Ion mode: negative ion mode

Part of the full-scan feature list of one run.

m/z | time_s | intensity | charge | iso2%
500.914 | 43 | 8.9e2 | - | -
760.827 | 43 | 2.4e2 | - | -
745.849 | 43 | 2.2e2 | - | -
748.842 | 43 | 1.4e2 | - | -
842.847 | 43 | 7.0e1 | - | -
516.892 | 43 | 7.3e2 | 1 | 60
502.914 | 43 | 6.8e2 | 1 | 29
402.913 | 43 | 6.8e2 | 1 | 37
501.917 | 43 | 5.7e2 | - | -
386.937 | 43 | 4.6e2 | - | -
630.870 | 43 | 4.5e2 | 1 | 78
532.870 | 43 | 3.5e2 | 1 | -
616.893 | 43 | 3.0e2 | 1 | -
614.892 | 43 | 2.9e2 | - | -
646.849 | 43 | 2.7e2 | 1 | 56
388.935 | 43 | 2.5e2 | - | -
387.937 | 43 | 2.5e2 | - | -
615.896 | 43 | 2.3e2 | - | -
762.829 | 43 | 2.0e2 | - | -
289.939 | 43 | 1.9e2 | - | -
747.842 | 43 | 1.8e2 | - | -
874.807 | 43 | 1.8e2 | 1 | 99
730.868 | 43 | 1.7e2 | - | -
859.832 | 43 | 1.6e2 | - | -
618.881 | 43 | 1.5e2 | - | -
729.872 | 43 | 1.5e2 | - | -
990.786 | 43 | 1.5e2 | - | -
776.795 | 43 | 1.4e2 | - | -
858.826 | 43 | 1.4e2 | - | -
989.783 | 43 | 1.1e2 | - | -
1004.763 | 43 | 9.0e1 | 1 | 103
1088.791 | 43 | 9.0e1 | 1 | 81
972.805 | 43 | 8.7e1 | - | -
115.991 | 43 | 8.4e1 | - | -
749.831 | 43 | 8.0e1 | 1 | -
428.915 | 43 | 7.7e1 | - | -
846.834 | 43 | 7.6e1 | 1 | -
1102.763 | 43 | 7.1e1 | 1 | -
977.798 | 43 | 7.0e1 | - | -
843.859 | 43 | 6.3e1 | - | -
1118.749 | 43 | 6.2e1 | - | -
276.953 | 43 | 5.7e1 | - | -
114.987 | 44 | 4.2e2 | - | -
174.955 | 44 | 4.2e2 | - | -
746.848 | 44 | 2.7e2 | - | -
744.849 | 44 | 2.6e2 | - | -
860.828 | 44 | 2.1e2 | 1 | -
304.913 | 44 | 1.8e2 | - | -
974.804 | 44 | 1.4e2 | - | -
890.782 | 44 | 1.3e2 | - | -
1104.770 | 44 | 1.1e2 | - | -
732.866 | 44 | 1.1e2 | - | -
1106.762 | 44 | 7.6e1 | - | -
556.864 | 44 | 6.6e1 | - | -
1087.797 | 44 | 6.2e1 | - | -
418.891 | 44 | 2.3e2 | - | -
290.939 | 44 | 2.0e2 | - | -
116.987 | 44 | 9.3e1 | - | -
288.934 | 45 | 8.8e2 | - | -
272.955 | 45 | 1.4e3 | - | -
274.957 | 45 | 5.7e2 | - | -
273.960 | 45 | 5.2e2 | - | -
158.976 | 46 | 1.0e3 | - | -
160.978 | 46 | 2.6e2 | - | -
159.981 | 46 | 2.5e2 | - | -
242.938 | 46 | 1.0e3 | - | -
326.899 | 46 | 9.0e2 | - | -
410.859 | 46 | 8.1e2 | - | -
662.739 | 46 | 2.4e2 | - | -
258.918 | 46 | 1.7e2 | - | -
380.841 | 47 | 1.2e3 | 1 | 32
548.760 | 47 | 1.1e3 | - | -
464.800 | 47 | 1.0e3 | - | -
632.719 | 47 | 8.6e2 | - | -
716.679 | 47 | 7.8e2 | - | -
800.639 | 47 | 7.7e2 | - | -
718.678 | 47 | 4.9e2 | - | -
550.759 | 47 | 4.8e2 | - | -
634.719 | 47 | 4.7e2 | - | -
886.600 | 47 | 4.6e2 | - | -
466.800 | 47 | 4.4e2 | - | -
970.564 | 47 | 3.9e2 | - | -
1052.520 | 47 | 3.6e2 | - | -
1138.478 | 47 | 3.5e2 | - | -
364.869 | 47 | 1.4e2 | - | -
784.664 | 47 | 1.2e2 | - | -
145.933 | 47 | 8.4e1 | - | -
296.880 | 47 | 1.4e3 | - | -
212.920 | 47 | 5.1e2 | - | -
298.881 | 47 | 3.8e2 | - | -
112.986 | 47 | 1.8e2 | - | -
806.597 | 48 | 1.2e3 | - | -
808.596 | 48 | 9.1e2 | - | -
890.560 | 48 | 8.4e2 | - | -
638.678 | 48 | 8.0e2 | - | -
722.637 | 48 | 7.9e2 | - | -
724.637 | 48 | 5.6e2 | - | -
976.518 | 48 | 4.8e2 | - | -
640.677 | 48 | 4.6e2 | - | -
556.717 | 48 | 3.5e2 | - | -
130.959 | 48 | 2.6e2 | - | -
1490.220 | 48 | 1.1e2 | - | -
1267.389 | 48 | 7.2e1 | - | -
128.958 | 48 | 2.7e3 | - | -
470.759 | 48 | 8.0e2 | - | -
386.799 | 48 | 7.3e2 | - | -
814.558 | 48 | 3.8e2 | - | -
958.543 | 48 | 1.1e2 | - | -
1042.501 | 48 | 1.0e2 | - | -
257.066 | 49 | 2.2e2 | - | -
928.527 | 49 | 1.8e2 | - | -
173.104 | 49 | 4.8e2 | - | -
131.084 | 49 | 1.5e2 | - | -
131.046 | 50 | 8.1e2 | - | -
104.035 | 50 | 7.4e2 | - | -
108.903 | 50 | 4.8e2 | - | -
110.901 | 50 | 3.5e2 | - | -
127.051 | 50 | 3.2e2 | - | -
333.058 | 50 | 2.6e2 | - | -
640.691 | 51 | 6.2e1 | - | -
162.939 | 51 | 1.6e3 | - | -
259.023 | 51 | 1.2e2 | - | -
195.050 | 51 | 1.1e2 | - | -
507.733 | 51 | 7.9e1 | - | -
102.056 | 52 | 6.1e1 | - | -
353.088 | 53 | 1.3e2 | - | -
165.039 | 53 | 7.8e1 | - | -
367.105 | 53 | 7.6e1 | - | -
602.997 | 54 | 1.9e2 | 1 | -
126.908 | 55 | 1.1e2 | - | -
565.041 | 55 | 6.5e2 | 1 | -
316.741 | 55 | 1.7e2 | - | -
318.741 | 55 | 7.2e1 | - | -
700.967 | 55 | 6.7e1 | - | -
232.890 | 56 | 2.7e2 | - | -
197.918 | 56 | 2.2e2 | - | -
606.062 | 56 | 2.2e2 | - | -
710.933 | 56 | 1.4e2 | - | -
267.071 | 56 | 8.1e1 | - | -
640.989 | 56 | 6.5e1 | - | -
575.005 | 56 | 3.6e2 | - | -
1297.192 | 56 | 2.9e2 | 1 | -
1262.224 | 56 | 1.9e2 | - | -
261.074 | 56 | 1.3e2 | - | -
945.111 | 56 | 1.1e2 | - | -
135.921 | 56 | 1.1e2 | - | -
649.173 | 56 | 9.2e1 | - | -
262.064 | 56 | 6.1e1 | - | -
439.072 | 57 | 4.6e3 | - | -
781.189 | 57 | 2.1e3 | - | -
377.081 | 57 | 1.4e3 | 1 | 43
1161.255 | 57 | 1.3e3 | 1 | 29
683.215 | 57 | 9.8e2 | - | -
601.126 | 57 | 9.0e2 | 1 | -
440.084 | 57 | 8.1e2 | - | -
819.139 | 57 | 6.8e2 | - | -
566.149 | 57 | 6.6e2 | 1 | -
242.078 | 57 | 4.3e2 | - | -
1504.375 | 57 | 4.3e2 | 1 | -
917.117 | 57 | 4.0e2 | 1 | 23
342.112 | 57 | 3.7e2 | - | -
441.079 | 57 | 3.6e2 | - | -
209.066 | 57 | 3.0e2 | - | -
405.107 | 57 | 3.0e2 | - | -
943.244 | 57 | 3.0e2 | - | -
179.056 | 57 | 2.6e2 | - | -
422.025 | 57 | 2.4e2 | - | -
719.194 | 57 | 2.4e2 | - | -
1004.206 | 57 | 2.3e2 | - | -
1259.242 | 57 | 2.0e2 | - | -
821.147 | 57 | 1.9e2 | 1 | -
503.159 | 57 | 1.8e2 | - | -
913.252 | 57 | 1.7e2 | - | -
643.164 | 57 | 1.4e2 | - | -
736.123 | 57 | 1.4e2 | - | -
1639.305 | 57 | 1.2e2 | - | -
224.070 | 57 | 1.0e2 | - | -
478.031 | 57 | 1.0e2 | - | -
113.032 | 57 | 9.1e1 | - | -
570.059 | 57 | 8.4e1 | - | -
275.977 | 57 | 7.6e1 | - | -
243.078 | 57 | 7.3e1 | - | -
535.031 | 57 | 7.1e1 | - | -
436.033 | 57 | 2.2e3 | - | -
175.022 | 57 | 9.9e2 | 1 | -
438.038 | 57 | 4.9e2 | - | -
437.044 | 57 | 4.4e2 | - | -
115.003 | 57 | 3.4e2 | - | -
337.076 | 57 | 3.4e2 | - | -
571.963 | 57 | 1.6e2 | - | -
653.059 | 57 | 7.8e1 | - | -
146.046 | 57 | 7.0e1 | - | -
310.950 | 57 | 6.9e1 | - | -
492.994 | 57 | 6.8e1 | - | -
477.031 | 57 | 6.0e1 | - | -
956.083 | 58 | 7.2e1 | - | -
133.014 | 59 | 2.7e2 | - | -
577.978 | 59 | 9.4e1 | - | -
603.000 | 59 | 8.8e1 | - | -
612.955 | 60 | 9.9e1 | - | -
